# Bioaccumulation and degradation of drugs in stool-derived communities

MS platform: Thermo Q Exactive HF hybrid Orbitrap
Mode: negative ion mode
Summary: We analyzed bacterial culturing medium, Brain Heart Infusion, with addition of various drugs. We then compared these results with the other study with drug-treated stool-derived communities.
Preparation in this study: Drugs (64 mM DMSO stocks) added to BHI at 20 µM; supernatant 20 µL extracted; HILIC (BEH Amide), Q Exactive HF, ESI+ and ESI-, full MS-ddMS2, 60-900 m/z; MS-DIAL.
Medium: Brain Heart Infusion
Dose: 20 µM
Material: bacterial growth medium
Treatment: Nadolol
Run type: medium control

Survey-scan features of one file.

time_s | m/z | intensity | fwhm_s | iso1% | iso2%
119 | 275.058 | 1.7e5 | 5 | - | -
119 | 187.018 | 1.5e5 | 3 | - | -
119 | 163.061 | 1.4e5 | 5 | - | -
119 | 202.072 | 5.8e5 | 16 | - | -
119 | 200.092 | 5.6e5 | 8 | - | -
119 | 285.113 | 4.7e5 | 3 | - | -
119 | 456.233 | 3.8e5 | 3 | 25 | -
119 | 114.055 | 2.9e5 | 4 | - | -
119 | 363.129 | 2.8e5 | 3 | - | -
119 | 250.133 | 2.6e5 | 3 | - | -
119 | 143.034 | 2.2e5 | 6 | - | -
119 | 312.131 | 1.9e5 | 2 | - | -
119 | 393.098 | 1.8e5 | 3 | - | -
119 | 169.098 | 1.7e5 | 2 | - | -
119 | 62.284 | 1.6e5 | 3 | - | -
119 | 98.035 | 1.6e5 | 2 | - | -
119 | 62.283 | 1.6e5 | 3 | - | -
119 | 349.060 | 1.5e5 | 2 | - | -
119 | 722.375 | 1.3e5 | 3 | - | -
120 | 94.980 | 1.2e6 | 4 | - | -
120 | 184.072 | 8.4e5 | 4 | - | -
120 | 113.024 | 4.4e5 | 7 | - | -
120 | 368.194 | 3.9e5 | 3 | 17 | -
120 | 414.200 | 3.5e5 | 3 | - | -
120 | 213.034 | 3.4e5 | 5 | - | -
120 | 493.315 | 2.6e5 | 4 | - | -
120 | 275.071 | 2.0e5 | 5 | - | -
120 | 271.130 | 1.9e5 | 5 | - | -
120 | 271.145 | 1.8e5 | 2 | - | -
120 | 431.192 | 1.8e5 | 4 | - | -
120 | 404.171 | 1.7e5 | 3 | - | -
120 | 123.056 | 1.4e5 | 5 | - | -
120 | 241.083 | 1.1e6 | 3 | 10 | -
120 | 242.052 | 4.8e5 | 7 | - | -
120 | 298.130 | 3.9e5 | 3 | - | -
120 | 219.077 | 3.4e5 | 3 | - | -
120 | 411.108 | 2.3e5 | 2 | - | -
120 | 530.239 | 2.2e5 | 3 | - | -
120 | 275.044 | 2.1e5 | 3 | - | -
120 | 405.236 | 1.8e5 | 3 | - | -
120 | 590.251 | 1.5e5 | 3 | - | -
120 | 399.225 | 1.5e5 | 4 | - | -
120 | 557.258 | 1.5e5 | 2 | - | -
120 | 411.189 | 1.5e5 | 6 | - | -
121 | 367.105 | 5.0e5 | 4 | - | -
121 | 388.209 | 2.5e5 | 5 | - | -
121 | 112.962 | 2.4e5 | 8 | - | -
121 | 198.088 | 2.3e5 | 3 | - | -
121 | 157.014 | 2.0e5 | 7 | - | -
121 | 468.247 | 1.7e5 | 5 | - | -
121 | 258.052 | 1.5e5 | 3 | - | -
121 | 366.109 | 1.5e5 | 4 | - | -
121 | 306.157 | 8.2e5 | 3 | 17 | -
121 | 625.303 | 4.6e5 | 3 | 32 | -
121 | 397.209 | 2.8e5 | 4 | - | -
121 | 352.163 | 2.2e5 | 2 | - | -
121 | 180.059 | 2.1e5 | 6 | - | -
121 | 150.055 | 1.4e5 | 2 | - | -
121 | 514.285 | 1.4e5 | 3 | - | -
122 | 214.083 | 1.5e6 | 3 | - | -
122 | 60.793 | 3.9e5 | 3 | - | -
122 | 60.792 | 3.7e5 | 3 | - | -
122 | 458.263 | 3.4e5 | 2 | - | -
122 | 299.034 | 3.3e5 | 3 | - | -
122 | 244.169 | 2.8e5 | 3 | - | -
122 | 199.181 | 1.9e5 | 3 | - | -
122 | 281.145 | 1.5e5 | 3 | - | -
122 | 340.224 | 1.3e6 | 9 | 22 | -
122 | 68.995 | 8.4e5 | 16 | - | -
122 | 279.148 | 4.1e5 | 3 | - | -
122 | 372.156 | 3.8e5 | 4 | 19 | -
122 | 343.096 | 3.0e5 | 3 | - | -
122 | 377.228 | 2.9e5 | 3 | - | -
122 | 248.023 | 2.5e5 | 6 | - | -
122 | 690.384 | 2.4e5 | 2 | - | -
122 | 311.159 | 2.1e5 | 3 | - | -
122 | 306.167 | 2.0e5 | 3 | - | -
122 | 195.113 | 2.0e5 | 3 | - | -
122 | 406.235 | 1.8e5 | 4 | - | -
122 | 78.779 | 1.7e5 | 6 | - | -
122 | 489.272 | 1.6e5 | 4 | - | -
122 | 418.256 | 1.4e5 | 2 | - | -
122 | 78.781 | 1.3e5 | 6 | - | -
123 | 887.469 | 8.3e5 | 4 | 52 | 15
123 | 316.167 | 7.1e5 | 3 | - | -
123 | 346.141 | 4.3e5 | 3 | 23 | -
123 | 582.315 | 3.8e5 | 2 | 30 | -
123 | 354.141 | 2.5e5 | 3 | - | -
123 | 289.104 | 1.5e5 | 3 | - | -
123 | 376.224 | 6.6e5 | 3 | - | -
123 | 247.039 | 4.1e5 | 3 | - | -
123 | 399.261 | 2.5e5 | 3 | - | -
123 | 450.236 | 1.6e5 | 4 | - | -
123 | 283.120 | 1.4e6 | 2 | 18 | -
123 | 329.126 | 3.9e5 | 2 | - | -
123 | 496.314 | 1.5e5 | 3 | - | -
124 | 192.077 | 6.5e5 | 3 | 10 | -
124 | 235.120 | 5.4e5 | 2 | - | -
124 | 266.115 | 5.2e5 | 3 | 14 | -
124 | 61.987 | 4.8e5 | 5 | - | -
124 | 390.167 | 2.9e5 | 2 | - | -
124 | 246.848 | 2.3e5 | 2 | - | -
124 | 429.113 | 1.5e5 | 3 | - | -
124 | 230.103 | 1.5e6 | 3 | 12 | -
124 | 226.862 | 1.2e6 | 3 | - | -
124 | 144.909 | 7.2e5 | 3 | - | -
124 | 216.930 | 3.6e5 | 5 | - | -
124 | 344.097 | 2.8e5 | 3 | - | -
124 | 80.964 | 2.5e5 | 3 | - | -
124 | 212.092 | 2.5e5 | 3 | - | -
124 | 225.865 | 2.1e5 | 2 | - | -
124 | 187.941 | 1.7e5 | 11 | - | -
124 | 143.901 | 1.3e5 | 3 | - | -
124 | 434.158 | 1.3e5 | 5 | - | -
125 | 267.092 | 8.7e5 | 2 | 11 | -
125 | 240.099 | 4.7e5 | 3 | - | -
125 | 306.157 | 4.0e5 | 2 | - | -
125 | 523.124 | 3.3e5 | 3 | - | -
125 | 352.163 | 2.4e5 | 2 | - | -
125 | 268.032 | 2.1e5 | 4 | - | -
125 | 439.139 | 1.9e5 | 3 | - | -
125 | 467.080 | 9.7e5 | 2 | 23 | -
125 | 634.325 | 7.6e5 | 4 | 39 | -
125 | 165.076 | 6.7e5 | 3 | - | -
125 | 322.071 | 6.2e5 | 3 | 15 | -
125 | 412.209 | 5.1e5 | 3 | 18 | -
125 | 295.052 | 3.8e5 | 3 | - | -
125 | 211.082 | 3.1e5 | 3 | - | -
125 | 575.203 | 3.1e5 | 3 | 30 | -
125 | 421.137 | 3.1e5 | 2 | 20 | -
125 | 358.083 | 2.1e5 | 3 | - | -
125 | 487.187 | 1.9e5 | 3 | - | -
125 | 332.114 | 1.7e5 | 3 | - | -
125 | 313.098 | 1.7e5 | 2 | - | -
125 | 125.024 | 1.6e5 | 4 | - | -
125 | 391.220 | 1.5e5 | 3 | - | -
125 | 490.186 | 1.4e5 | 3 | - | -
126 | 373.069 | 1.4e6 | 3 | 12 | -
126 | 316.167 | 1.2e6 | 2 | 17 | -
126 | 173.056 | 1.2e6 | 3 | 7 | -
126 | 113.035 | 8.0e5 | 3 | - | -
126 | 537.239 | 3.6e5 | 2 | - | -
126 | 143.045 | 3.2e5 | 3 | - | -
126 | 391.149 | 2.1e5 | 3 | - | -
126 | 588.308 | 1.6e5 | 3 | - | -
126 | 413.277 | 1.5e5 | 6 | - | -
126 | 519.159 | 1.2e6 | 3 | 23 | 8
126 | 442.218 | 3.7e5 | 3 | - | -
126 | 763.372 | 2.0e5 | 2 | - | -
126 | 297.049 | 1.8e5 | 3 | - | -
126 | 191.001 | 1.8e5 | 3 | - | -
126 | 539.267 | 1.7e5 | 3 | - | -
126 | 215.086 | 1.7e5 | 4 | - | -
126 | 509.237 | 4.8e5 | 2 | 21 | -
126 | 527.157 | 2.9e5 | 2 | - | -
126 | 404.113 | 2.9e5 | 3 | - | -
126 | 113.007 | 2.5e5 | 3 | - | -
126 | 364.201 | 2.3e5 | 4 | - | -
126 | 375.121 | 2.3e5 | 3 | - | -
126 | 145.991 | 2.0e5 | 4 | - | -
126 | 125.035 | 1.9e5 | 3 | - | -
126 | 225.052 | 1.8e5 | 6 | - | -
126 | 685.360 | 1.5e5 | 3 | - | -
127 | 68.995 | 8.4e5 | 7 | - | -
127 | 231.931 | 7.5e5 | 22 | - | -
127 | 234.101 | 6.6e5 | 2 | - | -
127 | 493.188 | 4.4e5 | 2 | 28 | -
127 | 211.028 | 3.5e5 | 19 | - | -
127 | 264.076 | 1.9e5 | 3 | - | -
127 | 303.050 | 1.7e5 | 3 | - | -
127 | 135.030 | 1.4e5 | 3 | - | -
127 | 188.035 | 1.4e5 | 2 | - | -
127 | 405.224 | 1.5e6 | 3 | 18 | -
127 | 245.114 | 1.1e6 | 4 | 12 | -
127 | 441.236 | 1.0e6 | 2 | 20 | 5
127 | 259.130 | 7.7e5 | 7 | 11 | -
127 | 671.306 | 3.5e5 | 3 | 34 | -
127 | 246.098 | 3.4e5 | 9 | - | -
127 | 112.963 | 2.4e5 | 8 | - | -
127 | 281.125 | 2.4e5 | 2 | - | -
127 | 454.232 | 2.0e5 | 2 | - | -
127 | 558.224 | 1.4e5 | 2 | - | -
127 | 477.213 | 1.3e5 | 3 | - | -
128 | 326.209 | 1.5e6 | 6 | 18 | -
128 | 261.055 | 6.6e5 | 3 | 10 | -
128 | 100.003 | 2.7e5 | 4 | - | -
128 | 124.040 | 2.5e5 | 36 | - | -
128 | 348.193 | 2.4e5 | 3 | - | -
128 | 385.246 | 2.1e5 | 3 | - | -
128 | 440.201 | 1.8e5 | 4 | 35 | -
128 | 392.219 | 1.8e5 | 4 | 25 | -
128 | 468.247 | 1.8e5 | 3 | - | -
128 | 443.178 | 1.7e5 | 3 | - | -
128 | 445.246 | 1.3e5 | 3 | - | -
128 | 314.184 | 1.4e6 | 2 | 11 | -
128 | 139.984 | 9.9e5 | 3 | - | -
128 | 342.167 | 9.9e5 | 3 | 18 | -
128 | 322.131 | 3.5e5 | 2 | 24 | -
128 | 203.067 | 3.3e5 | 3 | - | -
128 | 412.134 | 3.0e5 | 3 | - | -
128 | 302.162 | 2.1e5 | 2 | - | -
128 | 429.218 | 1.9e5 | 5 | - | -
128 | 361.137 | 1.7e5 | 3 | - | -
128 | 587.330 | 1.5e5 | 3 | - | -
128 | 258.023 | 1.3e5 | 3 | - | -
129 | 295.112 | 7.7e5 | 3 | 14 | -
129 | 219.008 | 4.3e5 | 3 | - | -
129 | 526.234 | 3.7e5 | 3 | - | -
129 | 362.209 | 1.4e5 | 2 | - | -
129 | 378.142 | 6.5e5 | 3 | - | -
129 | 195.113 | 1.8e5 | 2 | - | -
129 | 678.384 | 1.7e5 | 3 | - | -
129 | 317.135 | 1.5e5 | 4 | - | -
129 | 424.184 | 6.4e5 | 2 | - | -
129 | 302.151 | 6.2e5 | 3 | - | -
129 | 358.181 | 3.8e5 | 6 | 20 | -
129 | 264.088 | 3.4e5 | 4 | - | -
129 | 477.272 | 3.0e5 | 2 | - | -
129 | 536.262 | 2.8e5 | 2 | - | -
129 | 333.029 | 2.7e5 | 2 | - | -
129 | 367.162 | 2.6e5 | 2 | - | -
129 | 215.140 | 2.2e5 | 2 | - | -
129 | 280.083 | 2.1e5 | 2 | - | -
129 | 309.121 | 2.0e5 | 2 | - | -
129 | 415.220 | 1.8e5 | 4 | - | -
130 | 437.277 | 1.2e6 | 5 | 23 | -
130 | 344.146 | 8.7e5 | 2 | - | -
130 | 296.100 | 5.9e5 | 2 | - | -
130 | 153.066 | 3.5e5 | 5 | - | -
130 | 463.211 | 2.8e5 | 1 | - | -
130 | 579.352 | 2.5e5 | 2 | - | -
130 | 233.090 | 2.5e5 | 2 | - | -
130 | 439.208 | 2.1e5 | 5 | - | -
130 | 197.056 | 2.1e5 | 3 | - | -
130 | 383.194 | 2.0e5 | 11 | - | -
130 | 470.215 | 1.5e5 | 2 | - | -
130 | 183.092 | 1.4e5 | 2 | - | -
130 | 360.195 | 5.8e5 | 3 | 22 | -
130 | 428.202 | 4.0e5 | 2 | - | -
130 | 603.265 | 3.3e5 | 2 | - | -
130 | 552.268 | 3.2e5 | 2 | - | -
130 | 522.330 | 2.9e5 | 3 | 29 | -
130 | 431.231 | 1.7e5 | 5 | 44 | -
130 | 535.277 | 1.6e5 | 2 | - | -
130 | 377.204 | 1.5e5 | 2 | - | -
130 | 443.287 | 1.4e5 | 4 | - | -
131 | 219.088 | 3.4e5 | 2 | - | -
131 | 343.149 | 2.9e5 | 2 | - | -
131 | 396.171 | 2.7e5 | 3 | - | -
131 | 255.065 | 2.0e5 | 2 | - | -
131 | 398.169 | 1.3e5 | 2 | - | -
131 | 197.066 | 2.6e5 | 3 | - | -
132 | 259.816 | 1.4e6 | 2 | - | -
132 | 205.839 | 1.3e6 | 3 | - | -
132 | 207.836 | 1.2e6 | 2 | - | -
132 | 193.815 | 7.7e5 | 5 | - | -
132 | 209.833 | 4.3e5 | 2 | - | -
132 | 258.819 | 3.3e5 | 2 | - | -
132 | 151.060 | 3.3e5 | 4 | - | -
132 | 486.203 | 3.1e5 | 3 | - | -
132 | 133.015 | 2.9e5 | 3 | - | -
132 | 253.827 | 2.8e5 | 2 | - | -
132 | 219.845 | 2.4e5 | 2 | - | -
132 | 205.073 | 2.3e5 | 2 | - | -
132 | 261.813 | 1.8e5 | 2 | - | -
132 | 350.185 | 1.2e6 | 4 | - | -
132 | 227.049 | 1.0e6 | 2 | - | -
132 | 221.023 | 4.8e5 | 3 | - | -
132 | 228.088 | 4.7e5 | 3 | - | -
132 | 302.162 | 4.5e5 | 2 | - | -
132 | 230.067 | 4.4e5 | 3 | - | -
132 | 412.172 | 4.3e5 | 3 | - | -
132 | 214.072 | 4.2e5 | 6 | - | -
132 | 352.182 | 4.1e5 | 4 | - | -
132 | 98.800 | 3.8e5 | 2 | - | -
132 | 315.156 | 3.6e5 | 2 | - | -
132 | 256.822 | 3.6e5 | 2 | - | -
132 | 239.044 | 3.5e5 | 3 | - | -
132 | 283.082 | 3.4e5 | 2 | - | -
132 | 289.141 | 3.1e5 | 3 | - | -
132 | 257.151 | 3.1e5 | 2 | - | -
132 | 221.903 | 3.0e5 | 3 | - | -
132 | 353.147 | 2.9e5 | 1 | - | -
132 | 192.033 | 2.9e5 | 2 | - | -
132 | 201.088 | 2.8e5 | 3 | - | -
132 | 295.052 | 2.6e5 | 2 | - | -
132 | 262.072 | 2.5e5 | 2 | - | -
132 | 473.254 | 2.5e5 | 3 | - | -
132 | 401.204 | 2.4e5 | 3 | - | -
132 | 491.214 | 2.3e5 | 2 | - | -
132 | 293.091 | 2.3e5 | 3 | - | -
132 | 359.146 | 2.1e5 | 5 | - | -
132 | 151.039 | 2.1e5 | 2 | - | -
132 | 197.755 | 2.0e5 | 5 | - | -
132 | 459.319 | 1.9e5 | 3 | - | -
132 | 448.149 | 1.5e5 | 2 | - | -
132 | 180.066 | 1.5e6 | 2 | - | -
132 | 402.118 | 1.4e6 | 2 | - | -
132 | 256.119 | 1.3e6 | 3 | - | -
132 | 302.151 | 1.2e6 | 2 | 30 | -
132 | 392.106 | 1.2e6 | 2 | 19 | 38
132 | 259.049 | 1.1e6 | 2 | - | -
132 | 162.800 | 9.8e5 | 3 | - | -
132 | 197.012 | 9.8e5 | 3 | - | -
132 | 592.291 | 8.9e5 | 2 | - | -
132 | 177.040 | 8.7e5 | 5 | - | -
132 | 230.115 | 8.4e5 | 3 | - | -
132 | 266.091 | 8.1e5 | 3 | - | -
132 | 162.879 | 7.6e5 | 4 | - | -
132 | 380.196 | 6.7e5 | 2 | - | -
132 | 545.283 | 6.7e5 | 3 | - | -
132 | 324.156 | 6.6e5 | 3 | - | -
132 | 374.115 | 6.0e5 | 2 | - | -
132 | 338.128 | 5.7e5 | 2 | - | -
132 | 92.927 | 5.6e5 | 5 | - | -
132 | 338.139 | 5.6e5 | 2 | - | -
132 | 360.133 | 5.5e5 | 3 | - | -
132 | 602.332 | 5.5e5 | 2 | - | -
132 | 98.798 | 4.9e5 | 2 | - | -
132 | 344.219 | 4.6e5 | 4 | - | -
132 | 183.015 | 4.5e5 | 3 | - | -
132 | 426.236 | 4.3e5 | 2 | - | -
132 | 94.924 | 4.0e5 | 5 | - | -
132 | 234.044 | 3.7e5 | 3 | - | -
132 | 254.016 | 3.2e5 | 2 | - | -
132 | 330.167 | 3.2e5 | 5 | - | -
132 | 308.102 | 3.1e5 | 3 | - | -
132 | 352.128 | 3.1e5 | 3 | - | -
132 | 333.130 | 3.0e5 | 4 | - | -
132 | 301.069 | 3.0e5 | 3 | - | -
132 | 505.194 | 2.9e5 | 5 | - | -
132 | 594.289 | 2.8e5 | 2 | - | -
132 | 285.076 | 2.7e5 | 2 | - | -
132 | 132.867 | 2.6e5 | 6 | - | -
132 | 322.111 | 2.6e5 | 2 | - | -
132 | 451.139 | 2.5e5 | 2 | - | -
132 | 413.205 | 2.3e5 | 5 | - | -
132 | 197.758 | 2.2e5 | 3 | - | -
132 | 382.193 | 2.2e5 | 2 | - | -
132 | 241.119 | 1.9e5 | 5 | - | -
132 | 386.194 | 1.9e5 | 3 | - | -
132 | 212.033 | 1.9e5 | 2 | - | -
132 | 83.529 | 1.8e5 | 3 | - | -
132 | 226.119 | 1.8e5 | 3 | - | -
132 | 394.158 | 1.8e5 | 2 | - | -
132 | 66.283 | 1.7e5 | 3 | - | -
132 | 718.369 | 1.6e5 | 3 | - | -
132 | 254.151 | 1.6e5 | 3 | - | -
132 | 92.006 | 1.6e5 | 33 | - | -
132 | 368.048 | 1.4e5 | 2 | - | -
132 | 475.254 | 1.4e5 | 3 | - | -
132 | 172.097 | 1.3e5 | 20 | - | -
133 | 356.129 | 1.5e6 | 3 | 18 | -
133 | 380.141 | 1.3e6 | 2 | - | -
133 | 153.868 | 1.3e6 | 5 | - | -
133 | 155.865 | 1.0e6 | 5 | - | -
133 | 427.220 | 9.8e5 | 2 | 17 | -
133 | 127.025 | 9.3e5 | 2 | - | -
133 | 463.197 | 9.0e5 | 2 | - | -
133 | 687.421 | 8.8e5 | 2 | 48 | -
133 | 166.017 | 7.5e5 | 2 | - | -
133 | 210.931 | 7.4e5 | 2 | - | -
133 | 272.125 | 5.1e5 | 3 | - | -
133 | 132.945 | 4.8e5 | 3 | - | -
133 | 407.113 | 4.4e5 | 2 | - | -
133 | 116.017 | 4.3e5 | 3 | - | -
133 | 227.033 | 4.2e5 | 2 | - | -
133 | 230.153 | 4.1e5 | 3 | - | -
133 | 162.830 | 3.9e5 | 2 | - | -
133 | 465.194 | 3.3e5 | 3 | - | -
133 | 320.125 | 3.0e5 | 2 | - | -
133 | 174.839 | 2.8e5 | 3 | - | -
133 | 174.040 | 2.8e5 | 3 | - | -
133 | 168.831 | 2.7e5 | 2 | - | -
133 | 407.207 | 2.5e5 | 3 | - | -
133 | 269.037 | 2.4e5 | 3 | - | -
133 | 215.140 | 2.4e5 | 2 | - | -
133 | 213.088 | 2.4e5 | 3 | - | -
133 | 256.130 | 2.3e5 | 4 | - | -
133 | 348.193 | 2.2e5 | 3 | - | -
133 | 469.230 | 2.2e5 | 3 | - | -
133 | 154.868 | 2.1e5 | 3 | - | -
133 | 162.826 | 1.8e5 | 4 | - | -
133 | 363.121 | 1.8e5 | 2 | - | -
133 | 83.530 | 1.7e5 | 3 | - | -
133 | 66.284 | 1.7e5 | 3 | - | -
133 | 551.284 | 1.5e5 | 2 | - | -
133 | 369.106 | 1.5e5 | 4 | - | -
133 | 453.195 | 8.7e5 | 2 | - | -
133 | 417.218 | 7.7e5 | 2 | - | -
133 | 482.299 | 5.6e5 | 2 | - | -
133 | 557.332 | 5.6e5 | 2 | - | -
133 | 274.141 | 3.7e5 | 2 | - | -
133 | 157.862 | 3.2e5 | 3 | - | -
133 | 164.796 | 3.0e5 | 3 | - | -
133 | 285.146 | 2.8e5 | 3 | - | -
133 | 651.325 | 2.7e5 | 3 | 58 | -
133 | 255.035 | 2.7e5 | 3 | - | -
133 | 268.088 | 2.5e5 | 3 | - | -
133 | 320.135 | 2.4e5 | 4 | - | -
